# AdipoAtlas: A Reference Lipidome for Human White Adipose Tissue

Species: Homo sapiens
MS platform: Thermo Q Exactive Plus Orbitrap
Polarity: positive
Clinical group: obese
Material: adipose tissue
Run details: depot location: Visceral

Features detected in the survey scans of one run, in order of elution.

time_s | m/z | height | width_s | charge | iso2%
922 | 118.065 | 2.3e6 | 3 | - | -
922 | 217.089 | 1.0e6 | 191 | - | -
923 | 114.092 | 1.4e6 | 3 | - | -
924 | 214.084 | 1.4e6 | 8 | - | -
924 | 184.073 | 8.2e5 | 2 | - | -
925 | 778.535 | 2.1e6 | 15 | - | -
925 | 828.551 | 1.8e6 | 16 | - | -
925 | 846.523 | 7.5e5 | 15 | 1 | -
925 | 690.562 | 6.1e6 | 13 | 1 | -
925 | 711.541 | 4.2e6 | 13 | 1 | 10
926 | 214.095 | 1.2e6 | 8 | - | -
926 | 118.065 | 2.2e6 | 5 | - | -
927 | 114.092 | 1.4e6 | 6 | - | -
927 | 508.406 | 1.1e6 | 11 | - | -
927 | 829.554 | 8.9e5 | 15 | - | -
928 | 467.410 | 1.1e6 | 12 | 1 | -
929 | 141.000 | 4.4e6 | 3 | - | -
929 | 226.951 | 1.6e6 | 5 | 1 | -
929 | 502.447 | 7.9e5 | 11 | 1 | 10
929 | 214.085 | 1.3e6 | 8 | - | -
930 | 171.149 | 7.4e5 | 11 | - | -
930 | 507.402 | 3.6e6 | 11 | - | -
930 | 102.092 | 3.4e6 | 10 | - | -
930 | 199.189 | 1.7e6 | 11 | - | -
930 | 523.376 | 1.0e6 | 11 | - | -
931 | 114.092 | 1.4e6 | 6 | - | -
931 | 214.095 | 1.2e6 | 6 | - | -
932 | 141.000 | 4.4e6 | 5 | - | -
933 | 118.065 | 2.0e6 | 3 | - | -
933 | 534.421 | 2.0e6 | 12 | - | -
933 | 662.532 | 7.1e5 | 10 | - | -
935 | 160.023 | 7.2e5 | 24 | - | -
935 | 528.462 | 2.4e6 | 12 | 1 | -
935 | 493.425 | 1.8e6 | 11 | - | -
935 | 214.084 | 1.4e6 | 12 | - | -
935 | 223.096 | 1.0e6 | 17 | - | -
936 | 149.023 | 2.1e6 | 7 | - | -
937 | 533.418 | 6.4e6 | 11 | - | -
937 | 549.392 | 1.7e6 | 11 | 1 | 7
937 | 494.493 | 7.7e5 | 10 | - | -
937 | 802.535 | 2.6e6 | 13 | 1 | -
938 | 102.092 | 2.6e6 | 3 | - | -
938 | 159.030 | 1.0e6 | 9 | - | -
938 | 160.023 | 6.6e5 | 15 | - | -
939 | 141.000 | 4.7e6 | 12 | - | -
939 | 403.357 | 9.7e5 | 11 | - | -
939 | 870.523 | 8.5e5 | 12 | - | -
940 | 118.065 | 2.2e6 | 7 | - | -
940 | 102.092 | 3.1e6 | 4 | - | -
943 | 214.084 | 1.5e6 | 11 | - | -
943 | 660.516 | 1.0e6 | 10 | 1 | -
943 | 784.575 | 1.9e6 | 19 | - | -
943 | 149.023 | 1.9e6 | 3 | - | -
943 | 804.552 | 1.8e6 | 11 | 1 | -
943 | 1199.773 | 1.3e6 | 7 | 1 | -
943 | 1215.747 | 9.6e5 | 6 | 1 | 37
943 | 872.539 | 6.8e5 | 12 | 1 | 15
944 | 118.065 | 2.2e6 | 8 | - | -
945 | 1194.818 | 2.9e6 | 9 | 1 | 35
946 | 102.092 | 2.6e6 | 2 | - | -
946 | 114.092 | 1.4e6 | 15 | - | -
946 | 165.091 | 1.1e6 | 3 | - | -
947 | 159.030 | 9.0e5 | 10 | - | -
947 | 149.023 | 2.1e6 | 4 | - | -
948 | 102.092 | 3.7e6 | 4 | - | -
948 | 718.538 | 2.0e6 | 17 | 1 | 9
948 | 719.569 | 1.3e6 | 13 | 1 | 12
948 | 544.457 | 7.1e5 | 11 | 1 | -
949 | 768.553 | 2.2e6 | 11 | - | -
949 | 226.951 | 1.7e6 | 26 | - | -
950 | 214.084 | 1.3e6 | 11 | - | -
951 | 102.092 | 3.5e6 | 21 | - | -
951 | 446.371 | 2.0e6 | 9 | 1 | -
951 | 103.956 | 1.4e6 | 30 | - | -
952 | 452.362 | 3.3e6 | 13 | 1 | -
952 | 769.557 | 1.1e6 | 11 | - | -
952 | 184.073 | 7.5e5 | 7 | - | -
952 | 445.368 | 6.0e6 | 9 | - | -
952 | 519.441 | 4.8e6 | 9 | 1 | 7
952 | 199.189 | 1.8e6 | 28 | - | -
952 | 575.407 | 1.6e6 | 12 | 1 | 10
952 | 468.336 | 1.0e6 | 12 | 1 | 15
953 | 118.065 | 2.2e6 | 4 | - | -
953 | 177.055 | 2.2e6 | 212 | - | -
954 | 141.000 | 4.4e6 | 12 | - | -
954 | 212.074 | 2.3e6 | 300 | - | -
954 | 214.084 | 1.4e6 | 9 | - | -
955 | 118.065 | 2.2e6 | 4 | - | -
955 | 257.211 | 9.5e5 | 9 | - | -
956 | 164.013 | 1.1e6 | 39 | - | -
958 | 160.023 | 7.3e5 | 18 | - | -
959 | 214.094 | 9.2e5 | 5 | - | -
959 | 779.539 | 8.0e5 | 23 | - | -
959 | 532.470 | 5.6e6 | 7 | 1 | 6
959 | 164.013 | 1.0e6 | 40 | - | -
959 | 786.524 | 8.9e5 | 11 | - | -
959 | 535.399 | 8.2e5 | 11 | - | -
960 | 766.534 | 7.1e5 | 11 | - | -
961 | 118.065 | 2.2e6 | 4 | - | -
961 | 214.095 | 1.4e6 | 21 | - | -
961 | 232.120 | 9.5e5 | 187 | - | -
961 | 159.011 | 1.9e6 | 22 | - | -
962 | 184.073 | 1.5e6 | 10 | - | -
962 | 647.540 | 8.8e5 | 9 | 1 | 14
963 | 492.477 | 3.8e6 | 10 | 1 | 8
963 | 223.096 | 1.1e6 | 19 | - | -
963 | 585.449 | 9.1e5 | 7 | 1 | -
963 | 764.542 | 4.8e6 | 5 | 1 | 7
963 | 742.561 | 2.8e6 | 8 | 1 | -
963 | 569.541 | 1.3e6 | 6 | - | -
963 | 551.503 | 9.5e5 | 6 | 1 | -
963 | 691.575 | 7.4e5 | 7 | 1 | -
963 | 794.568 | 6.6e5 | 12 | 1 | -
964 | 184.073 | 4.7e6 | 2 | - | -
964 | 368.389 | 2.2e6 | 11 | - | -
964 | 413.378 | 7.9e5 | 8 | 1 | -
964 | 580.493 | 3.3e6 | 8 | 1 | 8
964 | 339.289 | 2.2e6 | 6 | 1 | -
964 | 149.023 | 2.1e6 | 31 | - | -
964 | 809.588 | 1.9e6 | 10 | - | -
964 | 214.084 | 1.4e6 | 14 | - | -
964 | 545.456 | 6.8e5 | 8 | 1 | -
965 | 740.558 | 3.6e6 | 11 | 1 | -
965 | 236.071 | 1.2e6 | 7 | - | -
966 | 371.766 | 7.3e5 | 10 | - | -
967 | 371.358 | 6.4e5 | 12 | - | -
967 | 559.489 | 2.6e6 | 10 | 1 | -
967 | 770.569 | 2.5e6 | 10 | 1 | 17
967 | 125.000 | 2.4e6 | 3 | - | -
967 | 703.601 | 1.3e6 | 3 | 1 | -
967 | 739.526 | 7.2e5 | 7 | - | -
967 | 864.631 | 6.6e5 | 9 | 1 | -
968 | 146.980 | 3.0e6 | 7 | - | -
968 | 703.606 | 2.5e6 | 6 | 1 | -
969 | 884.606 | 6.2e6 | 8 | 1 | 17
969 | 833.588 | 4.1e6 | 13 | 1 | -
969 | 862.624 | 3.8e6 | 10 | 1 | -
969 | 828.551 | 3.3e6 | 16 | - | -
969 | 722.548 | 3.0e6 | 7 | 2 | -
969 | 371.264 | 1.7e6 | 10 | 1 | -
969 | 797.529 | 8.0e5 | 8 | 1 | -
969 | 757.042 | 8.0e5 | 5 | - | -
969 | 723.885 | 7.7e5 | 5 | 3 | -
969 | 703.533 | 1.1e6 | 11 | 1 | -
970 | 175.891 | 1.4e6 | 6 | - | -
970 | 858.600 | 8.9e5 | 13 | 1 | -
971 | 726.058 | 4.9e6 | 9 | 1 | -
971 | 125.000 | 3.3e6 | 9 | - | -
971 | 102.092 | 2.6e6 | 7 | - | -
971 | 829.554 | 2.0e6 | 15 | - | -
971 | 766.564 | 8.8e5 | 9 | - | -
972 | 171.149 | 9.5e5 | 79 | - | -
972 | 636.496 | 7.9e5 | 11 | 1 | -
972 | 214.095 | 1.1e6 | 7 | - | -
973 | 1076.840 | 1.7e6 | 7 | 2 | -
973 | 776.580 | 6.5e5 | 12 | 1 | -
973 | 790.574 | 3.0e6 | 16 | 1 | -
973 | 1428.124 | 1.9e6 | 6 | 1 | 46
974 | 1408.149 | 4.1e6 | 8 | 1 | -
974 | 741.530 | 2.7e6 | 16 | 1 | 12
974 | 445.367 | 1.4e6 | 11 | - | -
975 | 177.055 | 2.1e6 | 12 | - | -
975 | 141.000 | 4.2e6 | 4 | - | -
977 | 544.303 | 2.3e6 | 13 | - | -
977 | 1441.214 | 1.3e6 | 8 | 1 | 45
977 | 214.084 | 1.2e6 | 8 | - | -
977 | 741.655 | 8.6e5 | 13 | - | -
977 | 118.065 | 2.0e6 | 10 | - | -
977 | 223.096 | 1.1e6 | 37 | - | -
977 | 103.956 | 1.1e6 | 3 | - | -
978 | 214.084 | 1.4e6 | 12 | - | -
978 | 1409.104 | 1.2e6 | 9 | 1 | 45
978 | 146.980 | 3.7e6 | 14 | - | -
978 | 177.055 | 2.1e6 | 9 | - | -
978 | 690.563 | 6.6e5 | 8 | - | -
980 | 141.000 | 4.2e6 | 4 | - | -
980 | 159.011 | 2.0e6 | 17 | - | -
980 | 793.543 | 2.0e6 | 12 | - | -
980 | 737.640 | 1.9e6 | 13 | - | -
980 | 361.274 | 1.2e6 | 11 | - | -
980 | 743.092 | 7.0e5 | 10 | 2 | -
980 | 214.095 | 1.1e6 | 5 | - | -
981 | 740.653 | 4.5e6 | 15 | - | -
981 | 149.023 | 1.9e6 | 4 | - | -
981 | 526.293 | 6.5e5 | 13 | - | -
982 | 728.520 | 4.1e6 | 8 | 1 | 10
982 | 114.092 | 1.4e6 | 75 | - | -
982 | 1435.121 | 1.2e6 | 9 | 1 | 37
982 | 794.547 | 1.0e6 | 9 | - | -
982 | 545.307 | 7.8e5 | 10 | - | -
983 | 141.000 | 3.8e6 | 3 | - | -
983 | 790.537 | 8.4e5 | 8 | 1 | -
984 | 764.522 | 2.1e6 | 9 | 1 | -
984 | 751.572 | 1.9e6 | 11 | - | -
984 | 770.509 | 9.0e5 | 12 | - | -
984 | 740.046 | 8.4e5 | 8 | 1 | -
985 | 149.023 | 1.8e6 | 8 | - | -
985 | 125.000 | 1.2e6 | 5 | - | -
985 | 822.522 | 1.1e6 | 9 | - | -
985 | 214.085 | 1.0e6 | 7 | - | -
985 | 214.095 | 1.3e6 | 10 | - | -
985 | 159.030 | 1.0e6 | 30 | - | -
987 | 118.065 | 2.1e6 | 9 | - | -
987 | 779.543 | 8.8e5 | 6 | 2 | -
987 | 740.559 | 4.6e6 | 16 | 1 | 8
987 | 766.574 | 3.0e6 | 17 | 1 | 14
987 | 792.590 | 1.8e6 | 11 | 1 | 16
987 | 752.575 | 1.0e6 | 10 | 1 | -
987 | 1464.100 | 7.9e5 | 12 | 1 | 52
987 | 823.526 | 6.7e5 | 9 | - | -
988 | 722.512 | 2.6e6 | 10 | 1 | -
988 | 606.509 | 1.6e6 | 11 | 1 | -
989 | 141.000 | 4.0e6 | 2 | - | -
989 | 748.527 | 1.2e6 | 13 | 1 | 13
989 | 214.084 | 1.2e6 | 6 | - | -
989 | 782.538 | 1.0e6 | 5 | - | -
991 | 214.095 | 1.2e6 | 7 | - | -
991 | 144.982 | 5.5e6 | 4 | - | -
992 | 100.076 | 5.9e6 | 3 | - | -
992 | 146.980 | 2.7e6 | 8 | - | -
992 | 149.023 | 1.5e6 | 3 | 1 | -
992 | 782.617 | 7.5e5 | 12 | 1 | -
993 | 805.052 | 9.0e5 | 10 | - | -
993 | 627.534 | 4.5e6 | 9 | 1 | 11
993 | 141.000 | 4.4e6 | 5 | - | -
993 | 904.590 | 3.0e6 | 9 | 1 | -
993 | 118.065 | 2.3e6 | 9 | - | -
993 | 887.564 | 1.7e6 | 8 | 1 | -
993 | 820.524 | 1.2e6 | 11 | - | -
993 | 786.580 | 1.2e6 | 8 | - | -
993 | 195.640 | 9.1e5 | 11 | - | -
994 | 144.982 | 5.6e6 | 5 | - | -
995 | 830.566 | 3.1e6 | 13 | 1 | -
995 | 700.572 | 9.6e5 | 7 | - | -
996 | 811.593 | 2.1e6 | 14 | - | -
996 | 872.538 | 1.0e6 | 13 | 1 | -
996 | 520.303 | 9.1e5 | 13 | - | -
996 | 793.052 | 7.8e5 | 7 | - | -
996 | 522.597 | 6.7e5 | 9 | 1 | -
997 | 768.553 | 6.9e5 | 8 | - | -
997 | 214.085 | 9.9e5 | 5 | - | -
998 | 146.980 | 2.7e6 | 18 | - | -
998 | 215.089 | 1.8e6 | 217 | - | -
998 | 214.095 | 1.5e6 | 8 | - | -
998 | 578.512 | 9.8e5 | 10 | - | -
998 | 792.551 | 9.8e5 | 6 | - | -
999 | 768.590 | 9.0e5 | 10 | - | -
999 | 728.559 | 6.5e5 | 7 | - | -
1000 | 834.600 | 4.8e6 | 11 | 1 | -
1000 | 717.590 | 2.7e6 | 9 | 1 | -
1000 | 574.314 | 1.7e6 | 8 | 1 | -
1000 | 361.273 | 1.2e6 | 11 | 1 | -
1000 | 556.303 | 8.7e5 | 7 | 1 | -
1000 | 754.574 | 6.8e5 | 7 | 1 | -
1000 | 690.507 | 6.8e5 | 9 | 1 | -
1001 | 698.511 | 7.8e5 | 8 | 1 | -
1001 | 836.606 | 7.1e5 | 9 | - | -
1002 | 189.640 | 1.9e6 | 5 | - | -
1002 | 758.503 | 6.7e5 | 11 | - | -
1002 | 758.615 | 1.8e6 | 15 | - | -
1003 | 769.559 | 1.1e6 | 16 | 2 | -
1003 | 742.529 | 7.2e5 | 4 | - | -
1004 | 144.982 | 4.2e6 | 3 | - | -
1004 | 743.578 | 6.5e5 | 12 | - | -
1004 | 524.504 | 9.6e5 | 8 | 1 | -
1004 | 792.580 | 6.6e5 | 10 | - | -
1005 | 740.522 | 6.0e6 | 10 | 1 | -
1005 | 758.533 | 5.4e6 | 14 | 1 | -
1005 | 762.580 | 2.7e6 | 13 | - | -
1005 | 189.640 | 2.2e6 | 10 | - | -
1005 | 758.523 | 1.9e6 | 9 | 1 | -
1005 | 125.000 | 1.1e6 | 16 | - | -
1005 | 633.528 | 9.3e5 | 6 | - | -
1005 | 159.030 | 9.7e5 | 17 | - | -
1005 | 758.635 | 7.7e5 | 6 | 1 | -
1006 | 159.011 | 1.9e6 | 32 | - | -
1006 | 214.095 | 1.2e6 | 13 | - | -
1006 | 611.184 | 6.5e5 | 11 | - | -
1006 | 398.762 | 6.7e5 | 13 | - | -
1007 | 759.601 | 1.4e6 | 11 | - | -
1007 | 1463.152 | 9.8e5 | 7 | 1 | -
1007 | 1159.332 | 8.9e5 | 8 | 1 | -
1007 | 790.574 | 4.7e6 | 13 | 1 | -
1007 | 766.537 | 4.0e6 | 9 | 1 | 13
1007 | 102.092 | 3.0e6 | 7 | - | -
1007 | 632.525 | 1.5e6 | 11 | - | -
1007 | 610.184 | 1.5e6 | 9 | - | -
1007 | 816.590 | 1.2e6 | 11 | 1 | -
1007 | 189.891 | 9.1e5 | 14 | - | -
1007 | 121.123 | 8.4e5 | 62 | - | -
1007 | 1172.841 | 7.3e5 | 18 | 1 | -
1008 | 144.982 | 4.5e6 | 5 | - | -
1008 | 759.619 | 8.2e5 | 15 | - | -
1008 | 429.373 | 6.7e5 | 12 | 1 | -
1008 | 118.065 | 2.0e6 | 3 | - | -
1009 | 1159.834 | 1.2e6 | 13 | - | -
1009 | 214.084 | 1.1e6 | 5 | - | -
1010 | 118.065 | 2.3e6 | 13 | - | -
1011 | 141.000 | 4.3e6 | 3 | - | -
1012 | 214.084 | 1.3e6 | 6 | - | -
1012 | 781.052 | 2.8e6 | 11 | 1 | -
1012 | 550.314 | 9.3e5 | 11 | 1 | -
1012 | 337.273 | 8.6e5 | 8 | - | -
1012 | 728.575 | 7.6e5 | 10 | - | -
1012 | 1173.343 | 7.0e5 | 6 | - | -
1013 | 141.000 | 4.9e6 | 5 | - | -
1013 | 214.095 | 1.1e6 | 6 | - | -
1013 | 103.956 | 1.0e6 | 9 | - | -
1014 | 492.441 | 7.2e5 | 9 | - | -
1014 | 146.980 | 3.0e6 | 5 | - | -
1015 | 848.538 | 3.0e6 | 9 | 1 | 16
1015 | 727.572 | 1.7e6 | 15 | - | -
1015 | 793.558 | 1.3e6 | 11 | 2 | -
1015 | 796.524 | 1.9e6 | 15 | 1 | 15
1015 | 744.554 | 1.7e6 | 10 | 1 | -
1016 | 717.526 | 1.5e6 | 11 | - | -
1016 | 141.000 | 4.2e6 | 3 | - | -
1016 | 177.055 | 2.0e6 | 18 | - | -
1017 | 144.982 | 6.3e6 | 4 | - | -
1017 | 171.149 | 8.8e5 | 63 | - | -
1017 | 158.154 | 8.5e5 | 52 | - | -
1018 | 716.522 | 4.0e6 | 11 | - | -
1018 | 535.433 | 1.3e6 | 7 | - | -
1018 | 214.084 | 1.4e6 | 7 | - | -
1018 | 214.095 | 9.5e5 | 7 | - | -
1019 | 146.980 | 3.0e6 | 6 | - | -
1019 | 159.011 | 1.9e6 | 14 | - | -
1020 | 495.441 | 4.0e6 | 9 | 1 | -
1020 | 742.537 | 2.9e6 | 10 | 1 | -
1020 | 561.449 | 2.8e6 | 11 | 1 | 10
1020 | 778.072 | 1.3e6 | 5 | 2 | -
1020 | 748.527 | 4.0e6 | 9 | 1 | 11
1020 | 530.478 | 3.1e6 | 10 | 1 | -
1020 | 796.584 | 2.3e6 | 11 | - | -
1020 | 818.605 | 2.2e6 | 10 | 1 | 14
1020 | 775.546 | 6.9e5 | 9 | - | -
1021 | 739.571 | 8.3e5 | 12 | - | -
1021 | 214.085 | 1.1e6 | 11 | - | -
1023 | 690.543 | 5.3e6 | 12 | 1 | 13
1023 | 774.542 | 1.3e6 | 8 | - | -
1023 | 285.242 | 9.0e5 | 13 | 1 | -
1023 | 753.577 | 1.9e6 | 14 | 1 | -
1023 | 753.648 | 1.7e6 | 4 | 1 | -
1023 | 257.211 | 1.1e6 | 8 | 1 | -
1023 | 539.467 | 9.4e5 | 8 | 1 | -
1023 | 753.658 | 7.6e5 | 11 | 1 | -
1023 | 751.599 | 7.3e5 | 15 | - | -
1023 | 686.438 | 6.7e5 | 6 | - | -
1024 | 776.097 | 1.1e6 | 11 | - | -
1024 | 685.435 | 9.1e5 | 12 | - | -
1025 | 214.084 | 1.4e6 | 7 | - | -
1026 | 214.095 | 1.2e6 | 7 | - | -
1026 | 184.073 | 6.3e6 | 4 | 1 | -
1026 | 311.258 | 1.3e6 | 12 | - | -
1026 | 188.401 | 9.2e5 | 12 | - | -
1027 | 214.095 | 1.3e6 | 5 | - | -
1028 | 791.081 | 7.5e5 | 17 | - | -
1028 | 160.023 | 6.4e5 | 14 | - | -
1028 | 141.000 | 4.2e6 | 3 | - | -
1028 | 118.065 | 2.1e6 | 3 | - | -
1028 | 522.524 | 2.0e6 | 11 | 1 | 8
1028 | 718.564 | 1.5e6 | 12 | - | -
1030 | 184.073 | 4.2e6 | 12 | - | -
1030 | 794.596 | 3.3e6 | 11 | 1 | -
1030 | 844.585 | 8.9e5 | 12 | - | -
1030 | 782.076 | 7.5e5 | 10 | 1 | -
1031 | 223.096 | 1.1e6 | 41 | - | -
1032 | 159.011 | 2.0e6 | 31 | - | -
1032 | 141.000 | 4.3e6 | 4 | - | -
1032 | 214.084 | 1.3e6 | 10 | - | -
1033 | 806.566 | 6.2e6 | 34 | 1 | -
1033 | 738.540 | 1.1e6 | 17 | 1 | -
1033 | 118.065 | 2.3e6 | 17 | - | -
1033 | 843.582 | 2.0e6 | 19 | - | -
1033 | 774.589 | 1.6e6 | 19 | - | -
1033 | 768.552 | 1.5e6 | 12 | - | -
1033 | 815.575 | 9.8e5 | 11 | - | -
1033 | 804.529 | 7.1e5 | 10 | 1 | -
1033 | 822.600 | 6.8e5 | 18 | - | -
1034 | 212.074 | 2.3e6 | 44 | - | -
1035 | 146.980 | 3.1e6 | 18 | - | -
1035 | 114.092 | 1.4e6 | 27 | - | -
1035 | 214.095 | 1.4e6 | 10 | - | -
1035 | 814.572 | 2.1e6 | 11 | - | -
1035 | 874.554 | 7.8e5 | 12 | - | -
1036 | 548.475 | 1.6e6 | 19 | - | -
1036 | 141.000 | 4.0e6 | 3 | - | -
1037 | 149.023 | 1.9e6 | 48 | - | -
1037 | 744.590 | 8.9e5 | 4 | 1 | 27
1037 | 587.464 | 5.7e6 | 10 | 1 | -
1037 | 796.584 | 5.2e6 | 11 | 1 | 11
1037 | 547.472 | 4.1e6 | 19 | - | -
1037 | 743.605 | 7.6e5 | 12 | - | -
1038 | 692.559 | 2.1e6 | 14 | 1 | -
1038 | 711.566 | 1.0e6 | 8 | 1 | -
1038 | 603.438 | 9.1e5 | 10 | - | -
1038 | 102.092 | 3.6e6 | 13 | - | -
1039 | 214.084 | 1.4e6 | 13 | - | -
1040 | 214.095 | 1.3e6 | 9 | - | -
1040 | 141.000 | 4.6e6 | 8 | - | -
